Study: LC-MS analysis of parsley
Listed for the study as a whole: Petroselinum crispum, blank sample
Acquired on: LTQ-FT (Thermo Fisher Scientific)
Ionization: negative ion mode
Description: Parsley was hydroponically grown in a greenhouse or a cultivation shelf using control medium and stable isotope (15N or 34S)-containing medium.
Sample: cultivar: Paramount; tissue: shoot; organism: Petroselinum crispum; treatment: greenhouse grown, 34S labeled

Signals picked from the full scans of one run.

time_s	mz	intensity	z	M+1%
727	395.0963	1.8e4	-	-
727	613.9056	1.8e4	-	-
730	225.0617	4.3e4	1	10
730	517.1409	1.8e4	1	20
732	328.1248	5.6e4	1	13
732	227.0764	1.7e4	-	-
734	146.0460	2.1e4	-	-
736	217.0486	5.5e4	1	8
736	227.0772	5.5e4	1	14
738	399.1273	3.4e4	1	13
738	237.0610	1.8e4	-	-
741	526.1841	1.7e4	-	-
743	409.1562	3.2e4	1	12
743	528.1333	2.3e4	1	16
743	872.2634	1.8e4	1	37
745	490.1776	9.7e4	1	17
745	227.0774	9.1e4	1	9
745	537.1671	3.5e4	-	-
745	239.0771	1.8e4	-	-
745	581.5859	1.7e4	-	-
747	687.2555	4.1e4	1	26
747	441.1014	3.7e4	1	12
747	489.1937	2.6e4	1	20
747	1032.3006	2.4e4	1	32
747	239.0776	2.4e4	-	-
747	785.2315	2.1e4	-	-
749	733.2608	9.7e4	1	23
749	379.1013	6.7e4	1	13
749	519.1793	4.0e4	1	18
749	945.2698	3.6e4	1	33
749	723.2323	3.1e4	1	28
749	583.2093	2.2e4	-	-
749	526.2055	1.9e4	-	-
749	994.3462	1.9e4	-	-
751	847.2930	9.0e4	1	35
751	181.0720	8.8e4	1	7
751	883.2695	8.2e4	1	34
751	649.2308	6.4e4	1	30
751	419.1407	5.0e4	1	20
751	526.2146	3.7e4	-	-
751	697.2034	3.3e4	1	28
751	581.6052	3.2e4	-	-
751	650.0278	3.1e4	-	-
751	341.1091	3.1e4	-	-
751	613.9159	2.9e4	-	-
751	690.6483	2.6e4	-	-
751	736.6963	2.4e4	-	-
751	480.4587	2.3e4	-	-
751	552.5236	2.3e4	-	-
751	685.2406	2.3e4	1	34
751	633.1288	2.2e4	-	-
751	569.1935	1.8e4	-	-
751	1154.3817	1.8e4	-	-
753	601.1386	9.6e4	1	18
753	237.0620	9.0e4	1	8
753	731.2452	7.5e4	1	25
753	207.0511	4.3e4	-	-
753	207.0507	4.0e4	-	-
753	581.5983	3.9e4	-	-
753	743.2460	3.4e4	1	23
753	613.9081	3.2e4	-	-
753	480.4534	2.5e4	-	-
753	1137.2975	2.3e4	1	31
753	859.2562	2.0e4	1	37
753	1351.4614	1.9e4	-	-
753	409.2772	1.7e4	-	-
753	1387.4389	1.6e4	-	-
755	1183.3854	8.0e4	1	41
755	347.1197	5.5e4	-	-
755	1215.3887	5.3e4	1	55
755	881.2541	4.8e4	1	33
755	699.2196	4.7e4	1	27
755	1105.3074	3.8e4	1	49
755	845.2776	3.6e4	1	39
755	345.1041	3.2e4	-	-
755	729.2301	3.1e4	-	-
755	637.1947	3.1e4	-	-
755	480.4799	2.4e4	-	-
755	727.2145	2.4e4	-	-
755	721.2173	2.2e4	1	35
755	377.0858	2.2e4	-	-
755	179.0558	1.8e4	-	-
755	417.1252	1.6e4	-	-
757	1245.4001	6.9e4	1	45
757	1173.3797	6.6e4	1	44
757	165.0408	6.5e4	1	9
757	603.1251	5.4e4	1	16
757	1023.3480	5.0e4	1	35
757	713.2358	4.3e4	1	29
757	526.2321	3.8e4	-	-
757	581.6231	3.8e4	-	-
757	650.0444	3.2e4	-	-
757	613.9330	3.1e4	-	-
757	480.4734	2.9e4	-	-
757	943.2543	2.9e4	1	27
757	690.6715	2.5e4	-	-
757	552.5390	2.5e4	-	-
757	1083.3469	2.3e4	1	38
757	736.7142	2.2e4	-	-
757	409.2932	1.9e4	-	-
